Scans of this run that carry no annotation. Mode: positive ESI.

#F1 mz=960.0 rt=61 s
**Minor (≤ 25 %)** 173.7 / 605.8 / 734.6 / 855.6 / 861.5 / 861.8 / 864.6
**Major (> 25 %)** 605.7 / 679.1 / 726.7 / 808.6 / 858.3 / 862.6 / 870.7 / 874.1 / 894.6 / 896.6 / 960.0

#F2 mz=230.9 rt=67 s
**Major (> 25 %)** 129.1 / 134.0 / 145.9 / 156.4 / 158.9 / 158.9 / 171.1 / 176.4 / 177.6 / 182.4 / 182.9 / 183.1 / 184.1 / 184.9 / 185.0 / 185.9 / 186.4 / 186.6 / 190.9 / 191.9 / 192.9 / 194.0 / 194.9 / 194.9 / 195.6 / 200.9 / 201.1 / 202.9 / 203.4 / 203.5 / 206.0 / 212.9 / 214.9 / 224.4 / 229.1 / 230.9

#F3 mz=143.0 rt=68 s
**Minor (≤ 25 %)** 107.2 / 134.0 / 134.9 / 135.1
**Major (> 25 %)** 98.0 / 98.0 / 102.0 / 107.0 / 107.5 / 112.0 / 116.0 / 124.0 / 125.0 / 133.5 / 134.0 / 134.9 / 136.0 / 140.9 / 143.0 / 143.1

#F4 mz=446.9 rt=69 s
**Major (> 25 %)** 155.1 / 304.6 / 313.3 / 320.4 / 334.9 / 345.6 / 358.4 / 359.2 / 359.9 / 361.9 / 363.8 / 366.9 / 376.9 / 377.9 / 381.9 / 381.9 / 386.9 / 387.8 / 391.4 / 392.8 / 394.8 / 397.8 / 405.6 / 406.2 / 414.9 / 415.5 / 416.8 / 422.2 / 427.8 / 429.3 / 429.3 / 430.9 / 432.9 / 446.7 / 446.9 / 447.2

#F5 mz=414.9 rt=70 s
**Major (> 25 %)** 156.2 / 203.9 / 234.9 / 250.1 / 250.9 / 274.9 / 277.2 / 280.6 / 281.1 / 290.9 / 291.9 / 312.8 / 313.9 / 314.9 / 314.9 / 320.9 / 323.1 / 337.8 / 338.0 / 347.9 / 348.6 / 353.4 / 356.8 / 357.9 / 359.9 / 360.4 / 365.9 / 366.4 / 368.9 / 371.6 / 372.5 / 377.8 / 381.3 / 382.0 / 408.8 / 413.2

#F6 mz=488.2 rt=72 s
**Minor (≤ 25 %)** 265.6 / 269.6 / 276.9 / 300.1 / 317.4 / 328.6 / 351.9
**Major (> 25 %)** 196.8 / 261.6 / 282.0 / 291.8 / 293.1 / 318.1 / 350.9 / 359.1 / 368.9 / 374.8 / 375.3 / 377.6 / 383.5 / 392.7 / 407.9 / 410.8 / 420.8 / 428.5 / 429.2 / 438.5 / 446.9 / 448.9 / 450.9 / 451.0 / 459.1 / 464.9 / 465.9 / 486.5 / 488.3

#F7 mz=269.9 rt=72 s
**Major (> 25 %)** 116.9 / 123.6 / 140.9 / 163.1 / 169.1 / 180.0 / 180.9 / 198.9 / 201.0 / 206.9 / 206.9 / 210.0 / 212.9 / 218.1 / 219.4 / 230.9 / 231.9 / 232.9 / 232.9 / 234.6 / 239.9 / 240.0 / 242.9 / 243.9 / 244.9 / 248.9 / 249.1 / 249.6 / 252.9 / 254.1 / 258.0 / 260.9 / 266.9 / 267.9 / 269.9 / 270.1

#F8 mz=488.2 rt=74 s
**Minor (≤ 25 %)** 156.0 / 171.1 / 291.9 / 312.4 / 314.8 / 317.8 / 319.5 / 319.9 / 320.1 / 332.9 / 346.5 / 350.9 / 351.8 / 357.9 / 369.0 / 392.8 / 392.9 / 410.9 / 418.9 / 420.2 / 421.2 / 421.8 / 421.9 / 424.8 / 429.8 / 429.9 / 430.9 / 443.6 / 444.8 / 460.9 / 466.9 / 482.9
**Major (> 25 %)** 318.1 / 428.9 / 446.9 / 464.9

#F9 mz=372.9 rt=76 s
**Minor (≤ 25 %)** 116.1 / 171.1 / 189.5 / 218.6 / 311.9 / 318.9 / 332.9 / 337.9 / 351.2 / 357.8 / 371.2
**Major (> 25 %)** 143.1 / 181.0 / 215.5 / 234.9 / 269.6 / 281.2 / 286.5 / 291.9 / 314.9 / 320.9 / 330.9 / 331.9 / 336.9 / 336.9 / 339.1 / 346.9 / 347.9 / 348.4 / 349.9 / 354.9 / 355.9 / 356.9 / 360.9 / 372.9 / 373.2

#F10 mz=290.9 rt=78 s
**Minor (≤ 25 %)** 166.0 / 230.9 / 232.3 / 253.4 / 260.9
**Major (> 25 %)** 144.9 / 153.9 / 166.9 / 204.0 / 206.0 / 212.0 / 212.9 / 230.0 / 230.9 / 231.4 / 231.9 / 231.9 / 232.9 / 241.0 / 243.4 / 248.1 / 249.9 / 254.8 / 265.9 / 268.9 / 268.9 / 269.9 / 271.1 / 272.7 / 275.4 / 277.9 / 278.9 / 279.1 / 281.9 / 285.0 / 285.9

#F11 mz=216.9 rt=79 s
**Major (> 25 %)** 120.5 / 127.0 / 133.0 / 139.0 / 154.0 / 155.9 / 156.9 / 157.0 / 161.9 / 162.9 / 164.9 / 165.0 / 169.4 / 170.4 / 170.9 / 173.5 / 174.9 / 176.0 / 177.0 / 180.0 / 182.9 / 184.9 / 184.9 / 191.9 / 192.5 / 193.0 / 194.4 / 197.0 / 198.0 / 200.9 / 200.9 / 201.9 / 204.9 / 212.0 / 215.1 / 217.1

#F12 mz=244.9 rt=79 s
**Minor (≤ 25 %)** 130.1 / 157.0 / 162.1 / 163.9 / 172.8 / 195.0 / 195.9 / 199.9 / 200.6 / 207.1 / 209.4 / 209.6 / 210.2 / 212.9 / 214.5 / 217.9 / 218.7 / 219.6 / 219.9 / 222.9 / 223.0 / 240.4 / 240.9 / 241.5 / 242.4 / 243.1 / 243.2 / 245.1
**Major (> 25 %)** 194.9 / 198.9 / 203.9 / 208.9 / 219.5 / 222.4 / 230.9 / 239.9

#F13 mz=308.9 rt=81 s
**Major (> 25 %)** 120.1 / 130.1 / 161.0 / 177.1 / 193.0 / 204.9 / 206.9 / 222.9 / 231.9 / 233.9 / 238.9 / 241.0 / 244.2 / 249.5 / 251.2 / 251.9 / 252.4 / 260.9 / 260.9 / 263.9 / 263.9 / 266.4 / 267.5 / 269.9 / 270.4 / 270.9 / 272.4 / 274.9 / 276.4 / 277.6 / 280.9 / 283.1 / 286.9 / 290.9 / 292.1 / 309.1

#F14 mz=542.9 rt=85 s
**Major (> 25 %)** 190.1 / 226.1 / 263.9 / 320.9 / 332.9 / 343.2 / 354.9 / 355.9 / 370.5 / 373.3 / 380.4 / 387.9 / 398.9 / 410.8 / 413.8 / 428.9 / 432.6 / 442.5 / 446.9 / 448.9 / 451.5 / 459.8 / 464.9 / 465.9 / 478.8 / 480.5 / 481.5 / 498.5 / 498.5 / 501.8 / 502.8 / 506.3 / 507.5 / 508.0 / 509.5 / 514.0

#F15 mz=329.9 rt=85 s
**Major (> 25 %)** 207.6 / 224.9 / 240.9 / 250.1 / 254.9 / 260.9 / 263.0 / 263.9 / 263.9 / 267.9 / 269.9 / 271.8 / 273.4 / 277.9 / 277.9 / 278.9 / 279.6 / 279.9 / 283.9 / 287.0 / 287.9 / 288.9 / 294.9 / 298.9 / 299.2 / 299.9 / 300.5 / 306.9 / 313.0 / 316.9 / 318.9 / 319.9 / 320.6 / 327.9 / 328.1 / 329.7

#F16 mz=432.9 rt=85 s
**Major (> 25 %)** 143.1 / 240.9 / 260.1 / 272.9 / 278.9 / 308.5 / 311.4 / 317.9 / 322.9 / 332.2 / 339.8 / 341.6 / 351.4 / 352.9 / 364.9 / 366.8 / 366.9 / 371.4 / 372.1 / 373.8 / 374.1 / 374.4 / 374.8 / 376.2 / 376.9 / 385.1 / 387.5 / 394.5 / 396.9 / 397.4 / 398.9 / 400.5 / 400.9 / 414.8 / 421.2 / 432.9

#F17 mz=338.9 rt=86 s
**Major (> 25 %)** 141.2 / 191.1 / 198.9 / 215.9 / 226.9 / 236.9 / 243.1 / 251.9 / 252.9 / 260.1 / 260.9 / 262.4 / 263.1 / 267.4 / 270.9 / 276.9 / 277.9 / 278.7 / 280.9 / 282.9 / 283.9 / 287.0 / 290.9 / 292.9 / 293.4 / 295.9 / 298.9 / 300.1 / 306.9 / 308.9 / 314.9 / 314.9 / 316.9 / 327.9 / 329.4 / 329.9

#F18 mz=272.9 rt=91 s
**Minor (≤ 25 %)** 99.8 / 134.9 / 155.0 / 180.9 / 194.9 / 202.9 / 205.9 / 211.4 / 213.9 / 216.9 / 221.1 / 224.9 / 227.1 / 228.1 / 229.9 / 232.4 / 233.1 / 233.9 / 235.0 / 238.1 / 241.0 / 241.4 / 242.9 / 242.9 / 246.2 / 251.9 / 252.9 / 261.4 / 269.9 / 271.2
**Major (> 25 %)** 198.9 / 216.9 / 232.9 / 235.0 / 239.9 / 272.9

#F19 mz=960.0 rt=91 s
**Minor (≤ 25 %)** 119.0 / 177.3 / 414.3 / 477.8 / 686.7 / 732.2 / 761.7 / 814.7 / 860.3 / 864.1 / 884.1 / 892.6 / 906.7 / 911.0 / 913.2 / 918.2 / 925.6 / 942.2 / 958.2 / 959.7 / 959.9
**Major (> 25 %)** 845.8 / 867.3 / 960.0

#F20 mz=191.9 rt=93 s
**Minor (≤ 25 %)** 143.9 / 169.7 / 175.9 / 181.8
**Major (> 25 %)** 104.0 / 105.7 / 116.6 / 126.0 / 131.0 / 132.0 / 134.0 / 134.9 / 142.0 / 144.1 / 145.0 / 148.0 / 148.5 / 148.9 / 151.0 / 155.9 / 157.0 / 158.0 / 160.7 / 164.0 / 167.0 / 168.0 / 168.6 / 169.0 / 173.6 / 175.7 / 178.6 / 181.1 / 182.0 / 186.9 / 189.1 / 191.9

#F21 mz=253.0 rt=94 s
**Minor (≤ 25 %)** 97.2 / 117.9 / 128.2 / 136.1 / 143.0 / 147.9 / 157.0 / 158.9 / 161.1 / 164.9 / 165.0 / 175.9 / 182.9 / 195.9 / 199.4 / 199.9 / 212.9 / 215.4 / 217.5 / 219.9 / 221.9 / 222.9 / 224.9 / 230.5 / 230.9 / 231.9 / 236.0 / 236.9 / 237.1 / 239.9 / 240.9 / 243.6 / 253.0
**Major (> 25 %)** 198.9 / 216.9 / 235.0

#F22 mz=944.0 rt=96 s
**Minor (≤ 25 %)** 568.6 / 576.1 / 645.7 / 668.8 / 673.7 / 717.3 / 733.7 / 740.4 / 741.7 / 768.3 / 782.7 / 798.7 / 807.1 / 820.6 / 859.4 / 860.6 / 869.0 / 874.7 / 896.7 / 911.0
**Major (> 25 %)** 651.6 / 750.2 / 944.0

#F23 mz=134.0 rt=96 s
**Minor (≤ 25 %)** 112.0
**Major (> 25 %)** 101.5 / 116.0 / 116.9 / 126.0 / 134.0

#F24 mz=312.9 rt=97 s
**Minor (≤ 25 %)** 143.1 / 224.9 / 242.9 / 248.9 / 250.9 / 252.4 / 252.9 / 258.9 / 258.9 / 260.9 / 267.9 / 269.9 / 272.4 / 272.9 / 274.9 / 275.9 / 276.7 / 277.9 / 288.9 / 288.9 / 291.4 / 292.9 / 295.2 / 296.5 / 297.9 / 299.9 / 300.9 / 302.6 / 306.9 / 309.6 / 311.3 / 312.9 / 313.2 / 313.3
**Major (> 25 %)** 276.9 / 294.9

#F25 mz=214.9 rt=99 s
**Major (> 25 %)** 95.9 / 107.0 / 110.6 / 116.0 / 118.5 / 128.9 / 134.9 / 138.9 / 145.0 / 145.5 / 147.1 / 148.4 / 155.9 / 164.0 / 164.5 / 165.0 / 168.0 / 171.6 / 174.0 / 175.0 / 176.0 / 181.5 / 183.1 / 187.4 / 191.9 / 194.9 / 195.0 / 199.0 / 201.0 / 201.9 / 206.4 / 210.0 / 211.0 / 211.4 / 212.9 / 213.0

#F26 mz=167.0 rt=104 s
**Minor (≤ 25 %)** 121.0 / 134.9 / 146.0
**Major (> 25 %)** 101.1 / 124.1 / 126.0 / 127.0 / 138.0 / 144.0 / 145.4 / 155.0 / 155.5

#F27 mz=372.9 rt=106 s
**Minor (≤ 25 %)** 169.1 / 189.4 / 228.6 / 230.9 / 258.9 / 261.9 / 264.8 / 269.1 / 278.9 / 287.0 / 290.5 / 290.9 / 311.9 / 314.1 / 318.4 / 319.4 / 319.9 / 326.9 / 327.0 / 327.9 / 329.4 / 330.0 / 330.9 / 331.9 / 333.9 / 335.9 / 337.9 / 341.5 / 345.3 / 348.9 / 356.9
**Major (> 25 %)** 336.9 / 352.9 / 354.9 / 363.9 / 372.9

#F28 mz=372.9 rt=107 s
**Minor (≤ 25 %)** 134.9 / 149.0 / 230.9 / 244.2 / 271.7 / 282.9 / 287.1 / 290.9 / 291.9 / 295.5 / 303.0 / 306.4 / 312.9 / 318.9 / 320.9 / 323.4 / 324.4 / 330.4 / 330.9 / 335.2 / 335.6 / 353.9 / 354.4 / 371.3 / 372.8
**Major (> 25 %)** 291.0 / 314.9 / 316.4 / 329.9 / 336.9 / 337.9 / 341.4 / 354.9 / 355.9 / 356.9 / 372.9

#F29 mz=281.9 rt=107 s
**Major (> 25 %)** 98.9 / 139.1 / 176.9 / 184.9 / 191.9 / 197.0 / 203.4 / 212.9 / 215.9 / 216.4 / 222.4 / 223.4 / 223.9 / 224.9 / 226.9 / 230.9 / 231.4 / 234.9 / 239.9 / 241.9 / 242.9 / 244.9 / 245.9 / 247.9 / 251.9 / 254.8 / 258.0 / 260.9 / 261.4 / 264.9 / 267.4 / 268.0 / 269.9 / 270.4 / 270.9 / 278.9

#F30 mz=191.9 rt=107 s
**Minor (≤ 25 %)** 135.8 / 135.9 / 144.0 / 172.5 / 172.9 / 173.0 / 176.8
**Major (> 25 %)** 107.1 / 126.0 / 129.1 / 132.0 / 134.9 / 140.0 / 142.1 / 145.0 / 146.9 / 148.0 / 151.1 / 153.0 / 153.9 / 157.0 / 160.9 / 168.0 / 169.1 / 170.9 / 171.0 / 171.4 / 171.6 / 172.0 / 174.0 / 180.6 / 181.1 / 189.0 / 190.1 / 191.9

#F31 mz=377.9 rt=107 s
**Major (> 25 %)** 214.1 / 240.9 / 268.9 / 272.9 / 275.9 / 276.6 / 281.9 / 285.4 / 285.9 / 286.9 / 296.8 / 299.9 / 300.9 / 302.9 / 307.5 / 313.2 / 313.9 / 316.5 / 317.9 / 319.4 / 319.9 / 322.9 / 324.9 / 325.6 / 327.9 / 329.9 / 334.9 / 338.9 / 343.8 / 346.1 / 350.4 / 350.9 / 359.9 / 360.8 / 368.9 / 370.4

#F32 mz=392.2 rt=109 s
**Minor (≤ 25 %)** 217.1 / 224.5 / 230.9 / 249.9 / 260.9 / 262.4 / 293.3 / 294.1 / 294.2 / 318.9 / 325.9 / 337.4 / 338.3 / 339.4 / 341.7 / 344.9 / 345.8 / 346.9 / 358.4 / 358.8 / 359.9
**Major (> 25 %)** 243.9 / 254.9 / 303.1 / 328.0 / 332.2 / 336.9 / 342.0 / 345.9 / 348.9 / 354.9 / 369.2 / 370.9 / 372.9 / 377.9 / 392.2

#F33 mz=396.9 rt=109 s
**Major (> 25 %)** 248.9 / 271.1 / 272.4 / 273.4 / 287.3 / 292.4 / 292.9 / 305.3 / 310.9 / 316.8 / 317.2 / 319.4 / 319.9 / 321.4 / 322.8 / 325.6 / 326.8 / 330.0 / 338.8 / 340.2 / 340.9 / 344.9 / 348.9 / 352.8 / 353.4 / 354.9 / 356.9 / 357.9 / 358.4 / 371.9 / 372.9 / 377.9 / 378.4 / 378.9 / 378.9 / 393.0

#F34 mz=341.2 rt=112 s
**Major (> 25 %)** 101.9 / 161.7 / 191.1 / 244.9 / 248.1 / 254.9 / 255.9 / 256.2 / 261.4 / 261.9 / 261.9 / 269.9 / 279.9 / 279.9 / 282.4 / 282.9 / 282.9 / 287.4 / 288.9 / 290.0 / 290.9 / 291.4 / 291.9 / 298.9 / 299.4 / 302.9 / 314.0 / 317.9 / 319.0 / 319.4 / 323.2 / 324.9 / 329.9 / 330.4 / 331.1 / 332.9

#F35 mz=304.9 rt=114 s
**Major (> 25 %)** 178.8 / 220.1 / 220.9 / 226.1 / 227.9 / 228.9 / 230.4 / 230.9 / 235.0 / 236.9 / 237.1 / 245.9 / 251.9 / 251.9 / 253.4 / 260.9 / 261.0 / 261.4 / 263.9 / 264.9 / 267.9 / 268.0 / 268.9 / 269.9 / 274.4 / 274.9 / 275.0 / 281.9 / 282.7 / 284.9 / 287.9 / 290.9 / 298.9 / 300.9 / 303.2 / 305.3

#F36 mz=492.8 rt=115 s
**Major (> 25 %)** 122.1 / 186.6 / 235.9 / 284.9 / 295.7 / 312.8 / 332.9 / 332.9 / 338.9 / 339.9 / 356.6 / 357.9 / 369.9 / 377.8 / 378.9 / 386.3 / 396.9 / 406.9 / 409.0 / 411.0 / 412.8 / 414.9 / 418.8 / 430.8 / 432.9 / 435.8 / 444.1 / 448.9 / 449.9 / 450.9 / 462.8 / 466.4 / 467.8 / 472.0 / 476.8 / 490.3

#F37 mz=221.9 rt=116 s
**Major (> 25 %)** 98.0 / 120.0 / 122.1 / 134.9 / 156.0 / 160.9 / 162.9 / 166.4 / 169.6 / 171.1 / 173.0 / 174.0 / 178.5 / 180.0 / 180.1 / 181.0 / 182.6 / 185.0 / 189.1 / 189.3 / 191.6 / 196.9 / 197.7 / 198.0 / 198.0 / 198.1 / 199.0 / 201.9 / 205.2 / 207.1 / 208.1 / 208.5 / 210.7 / 212.9 / 217.0 / 218.4

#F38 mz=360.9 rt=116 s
**Major (> 25 %)** 123.1 / 125.2 / 134.9 / 193.9 / 203.9 / 215.9 / 238.9 / 243.9 / 261.4 / 262.8 / 282.4 / 290.9 / 291.4 / 291.9 / 295.9 / 296.9 / 299.9 / 301.9 / 304.5 / 308.9 / 312.8 / 312.9 / 314.9 / 317.1 / 317.9 / 320.4 / 320.9 / 325.9 / 328.9 / 330.4 / 335.1 / 336.9 / 337.4 / 338.9 / 341.9 / 360.9

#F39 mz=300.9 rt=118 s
**Major (> 25 %)** 164.9 / 170.2 / 185.9 / 191.9 / 195.9 / 212.9 / 224.9 / 225.5 / 230.9 / 234.9 / 237.1 / 242.4 / 242.9 / 249.0 / 250.9 / 253.0 / 253.9 / 254.4 / 256.9 / 257.3 / 258.3 / 260.1 / 260.4 / 266.1 / 269.9 / 274.4 / 276.9 / 280.5 / 284.3 / 289.9 / 290.9 / 291.4 / 292.4 / 298.4 / 298.9 / 299.2

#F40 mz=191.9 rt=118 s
**Minor (≤ 25 %)** 147.0
**Major (> 25 %)** 106.0 / 120.1 / 124.0 / 125.0 / 132.0 / 133.1 / 134.0 / 134.9 / 135.0 / 153.0 / 155.0 / 155.7 / 157.1 / 157.9 / 160.9 / 163.0 / 168.0 / 169.1 / 171.6 / 172.1 / 173.0 / 173.9 / 175.0 / 178.9 / 180.5 / 180.6 / 181.6 / 183.2 / 185.0 / 190.1 / 190.2

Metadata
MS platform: maXis
Study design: Microbial isolates associated with the coral Montastraea annularis were profiled by mass spectrometry for molecular networking. The runs include isolate extracts, a media blank and a solvent blank.
Sample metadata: run type: medium control; method: maXis
Study: M annularis microbial community isolates
Repository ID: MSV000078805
